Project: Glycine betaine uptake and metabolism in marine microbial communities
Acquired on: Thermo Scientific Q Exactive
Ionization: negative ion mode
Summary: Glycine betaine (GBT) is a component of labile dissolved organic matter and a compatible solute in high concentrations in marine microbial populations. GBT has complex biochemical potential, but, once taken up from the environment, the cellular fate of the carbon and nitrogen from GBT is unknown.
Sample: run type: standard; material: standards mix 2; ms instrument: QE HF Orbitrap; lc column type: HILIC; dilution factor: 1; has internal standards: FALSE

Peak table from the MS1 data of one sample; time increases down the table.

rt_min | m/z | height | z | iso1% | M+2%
2.02 | 199.1334 | 1.6e5 | - | - | -
2.03 | 258.1348 | 5.4e5 | - | - | -
2.03 | 227.9365 | 2.2e5 | - | - | -
2.03 | 80.0106 | 1.8e5 | - | - | -
2.03 | 560.8763 | 1.5e5 | - | - | -
2.05 | 112.9845 | 8.9e5 | - | - | -
2.05 | 213.9634 | 6.5e5 | - | - | -
2.05 | 60.9474 | 4.5e5 | - | - | -
2.05 | 227.1286 | 1.3e5 | - | - | -
2.05 | 283.6298 | 8.6e4 | - | - | -
2.06 | 185.0272 | 1.8e5 | - | - | -
2.08 | 200.9625 | 8.8e5 | - | - | -
2.08 | 99.0076 | 7.0e5 | - | - | -
2.08 | 202.9595 | 3.1e5 | - | - | -
2.08 | 215.1286 | 1.8e5 | - | - | -
2.08 | 442.1563 | 1.5e5 | - | - | -
2.09 | 133.0510 | 9.8e5 | - | - | -
2.09 | 148.0507 | 9.6e5 | - | - | -
2.09 | 163.0617 | 9.0e5 | - | - | -
2.09 | 186.0779 | 8.5e5 | - | - | -
2.09 | 130.0401 | 8.1e5 | - | - | -
2.09 | 136.0507 | 7.6e5 | - | - | -
2.09 | 171.0667 | 7.3e5 | - | - | -
2.09 | 150.0664 | 7.1e5 | - | - | -
2.09 | 159.0668 | 6.7e5 | - | - | -
2.09 | 118.0400 | 6.3e5 | - | - | -
2.09 | 105.0447 | 6.3e5 | - | - | -
2.09 | 123.0554 | 6.2e5 | - | - | -
2.09 | 134.0350 | 6.1e5 | - | - | -
2.09 | 82.0286 | 6.0e5 | - | - | -
2.09 | 60.8696 | 6.0e5 | - | - | -
2.09 | 189.0777 | 4.2e5 | - | - | -
2.09 | 162.0664 | 4.1e5 | - | - | -
2.09 | 146.0715 | 3.6e5 | - | - | -
2.09 | 240.0433 | 2.6e5 | - | - | -
2.09 | 215.1650 | 1.8e5 | - | - | -
2.09 | 350.1148 | 1.7e5 | - | - | -
2.11 | 103.0389 | 6.7e5 | - | - | -
2.11 | 188.0712 | 5.4e5 | - | - | -
2.11 | 217.1079 | 4.8e5 | - | - | -
2.11 | 60.9797 | 4.3e5 | - | - | -
2.11 | 61.0027 | 4.2e5 | - | - | -
2.11 | 177.0915 | 3.6e5 | - | - | -
2.11 | 275.1140 | 3.2e5 | - | - | -
2.11 | 149.0086 | 2.7e5 | - | - | -
2.11 | 131.0704 | 2.0e5 | - | - | -
2.11 | 166.0397 | 1.8e5 | - | - | -
2.11 | 197.1179 | 1.5e5 | - | - | -
2.11 | 102.0549 | 1.3e5 | - | - | -
2.12 | 61.0167 | 9.4e5 | - | - | -
2.12 | 153.0185 | 4.5e5 | - | - | -
2.12 | 61.9980 | 2.2e5 | - | - | -
2.12 | 87.0076 | 1.8e5 | - | - | -
2.12 | 137.9396 | 1.5e5 | - | - | -
2.14 | 199.0066 | 2.5e5 | - | - | -
2.14 | 185.1177 | 1.7e5 | - | - | -
2.16 | 61.0359 | 3.1e5 | - | - | -
2.16 | 60.9785 | 2.0e5 | - | - | -
2.16 | 155.0706 | 1.4e5 | - | - | -
2.17 | 165.9630 | 7.6e5 | - | - | -
2.17 | 145.0861 | 6.1e5 | - | - | -
2.17 | 244.1191 | 4.2e5 | - | - | -
2.17 | 60.9673 | 3.8e5 | - | - | -
2.17 | 60.9567 | 2.8e5 | - | - | -
2.17 | 60.9739 | 1.4e5 | - | - | -
2.19 | 202.1233 | 9.1e5 | 1 | 15 | -
2.19 | 233.1029 | 5.4e5 | - | - | -
2.19 | 112.9361 | 9.4e4 | - | - | -
2.20 | 217.0714 | 6.4e5 | - | - | -
2.20 | 215.0923 | 4.1e5 | - | - | -
2.20 | 179.0343 | 2.5e5 | - | - | -
2.20 | 180.0331 | 2.3e5 | - | - | -
2.20 | 162.9497 | 1.9e5 | - | - | -
2.22 | 157.0511 | 3.1e5 | - | - | -
2.22 | 201.1492 | 1.7e5 | - | - | -
2.23 | 201.1128 | 5.9e5 | - | - | -
2.23 | 165.9783 | 5.6e5 | - | - | -
2.23 | 171.0115 | 3.7e5 | - | - | -
2.23 | 303.1143 | 3.5e5 | - | - | -
2.23 | 123.0440 | 1.5e5 | - | - | -
2.23 | 83.0127 | 1.0e5 | - | - | -
2.26 | 170.0274 | 7.5e5 | - | - | -
2.26 | 213.1129 | 4.0e5 | - | - | -
2.26 | 193.0502 | 3.2e5 | - | - | -
2.26 | 242.1762 | 3.0e5 | - | - | -
2.26 | 287.0833 | 1.9e5 | - | - | -
2.26 | 245.1395 | 1.8e5 | - | - | -
2.26 | 213.0728 | 1.6e5 | - | - | -
2.26 | 202.0507 | 1.3e5 | - | - | -
2.26 | 72.9919 | 9.8e4 | - | - | -
2.26 | 239.1129 | 8.6e4 | - | - | -
2.28 | 60.8695 | 7.3e5 | - | - | -
2.28 | 331.1094 | 4.9e5 | - | - | -
2.29 | 154.0866 | 2.8e5 | - | - | -
2.29 | 203.0924 | 2.3e5 | - | - | -
2.29 | 186.0554 | 1.9e5 | - | - | -
2.29 | 169.0863 | 1.0e5 | - | - | -
2.31 | 134.0060 | 9.3e5 | - | - | -
2.31 | 171.1020 | 5.6e5 | - | - | -
2.31 | 164.0345 | 3.1e5 | - | - | -
